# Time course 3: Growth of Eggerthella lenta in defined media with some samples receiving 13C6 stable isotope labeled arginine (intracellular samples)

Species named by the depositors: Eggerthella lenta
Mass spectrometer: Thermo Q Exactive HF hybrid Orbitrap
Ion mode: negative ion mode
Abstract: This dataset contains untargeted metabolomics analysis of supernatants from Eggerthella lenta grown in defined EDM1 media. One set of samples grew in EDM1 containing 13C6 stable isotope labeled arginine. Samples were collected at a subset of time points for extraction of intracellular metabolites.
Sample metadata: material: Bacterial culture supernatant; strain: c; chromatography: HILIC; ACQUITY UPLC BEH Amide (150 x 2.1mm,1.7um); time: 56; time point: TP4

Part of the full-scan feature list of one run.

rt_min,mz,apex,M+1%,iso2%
6.71,148.0438,3.8e4,-,-
6.72,130.0510,1.9e5,-,-
6.72,217.8542,8.4e4,-,-
6.72,199.7875,4.1e4,-,-
6.72,210.8341,3.8e4,-,-
6.72,388.6845,3.6e4,-,-
6.72,223.9001,3.2e4,-,-
6.72,159.8546,2.6e4,-,-
6.72,189.9316,2.3e4,-,-
6.74,211.8311,1.8e5,-,-
6.74,165.8440,1.4e5,-,-
6.74,199.7966,1.4e5,-,-
6.74,442.6582,6.3e4,-,-
6.74,119.0542,6.0e4,-,-
6.74,104.0354,5.7e4,-,-
6.74,129.8673,5.3e4,-,-
6.74,145.0507,2.5e4,-,-
6.74,417.6446,1.5e5,-,-
6.74,438.6644,9.6e4,-,-
6.74,199.8514,5.1e4,-,-
6.74,154.9283,4.8e4,-,-
6.74,102.9488,3.9e4,-,-
6.75,277.7703,1.6e5,-,-
6.75,445.6758,1.3e5,-,-
6.75,299.7304,1.2e5,-,-
6.75,169.8341,7.2e4,-,-
6.75,253.7942,5.3e4,-,-
6.75,140.8786,5.0e4,-,-
6.75,436.6673,4.6e4,-,-
6.75,123.8778,4.2e4,-,-
6.75,180.8998,3.5e4,-,-
6.75,196.8950,3.2e4,-,-
6.75,122.8942,3.2e4,-,-
6.75,281.7645,3.0e4,-,-
6.76,279.7674,1.7e5,-,-
6.76,121.9046,1.4e5,-,-
6.76,114.9341,1.2e5,-,-
6.76,164.8976,1.2e5,-,-
6.76,167.8367,6.3e4,-,-
6.76,126.8811,5.7e4,-,-
6.76,241.7937,5.4e4,-,-
6.76,172.8678,5.2e4,-,-
6.76,171.9319,3.7e4,-,-
6.76,166.8946,3.6e4,-,-
6.76,189.8696,2.3e4,-,-
6.78,108.9020,1.9e5,-,-
6.78,132.9002,1.8e5,-,-
6.78,102.9321,1.7e5,-,-
6.78,225.8977,1.3e5,-,-
6.78,110.8989,1.3e5,-,-
6.78,137.8919,1.1e5,-,-
6.78,174.9263,8.7e4,-,-
6.78,194.9062,7.4e4,-,-
6.78,177.9033,6.3e4,-,-
6.78,187.9420,5.9e4,-,-
6.78,214.8801,5.3e4,-,-
6.78,184.0075,5.1e4,-,-
6.78,131.0350,3.6e4,-,-
6.78,131.0543,2.7e4,-,-
6.78,144.0455,2.7e4,-,-
6.78,115.0401,2.6e4,-,-
6.79,68.9958,7.3e4,-,-
6.79,165.0225,6.9e4,-,-
6.79,241.0384,1.3e4,-,-
6.80,370.8152,3.6e4,-,-
6.80,288.8513,2.4e4,-,-
6.80,372.8128,2.1e4,-,-
6.81,248.0333,9.9e4,-,-
6.81,331.9946,2.0e4,-,-
6.81,499.9180,1.7e4,-,-
6.82,128.9311,1.0e5,-,-
6.82,415.9564,3.0e4,-,-
6.82,193.0701,2.0e4,-,-
6.83,118.0510,1.8e5,-,-
6.83,130.0509,1.8e5,-,-
6.83,109.0296,3.2e4,-,-
6.83,147.0452,2.3e4,-,-
6.83,68.0142,2.1e4,-,-
6.83,96.0092,1.4e4,-,-
6.83,141.0305,1.3e4,-,-
6.84,118.9307,1.1e5,-,-
6.84,378.2038,4.7e4,-,-
6.84,120.9277,3.6e4,-,-
6.84,202.9291,3.6e4,-,-
6.84,133.9236,2.3e4,-,-
6.84,552.7642,1.8e4,-,-
6.84,636.7255,1.6e4,-,-
6.84,95.0252,1.4e4,-,-
6.84,137.0244,1.3e4,-,-
6.84,83.9618,1.3e4,-,-
6.84,468.8026,1.3e4,-,-
6.86,632.7290,1.2e5,-,-
6.86,716.6908,9.0e4,-,-
6.86,800.6520,6.9e4,-,-
6.86,634.7271,6.0e4,-,-
6.86,802.6511,4.9e4,24,-
6.86,130.9293,3.9e4,-,-
6.86,884.6145,3.7e4,74,88
6.86,156.0125,2.3e4,-,-
6.86,842.6328,2.3e4,-,-
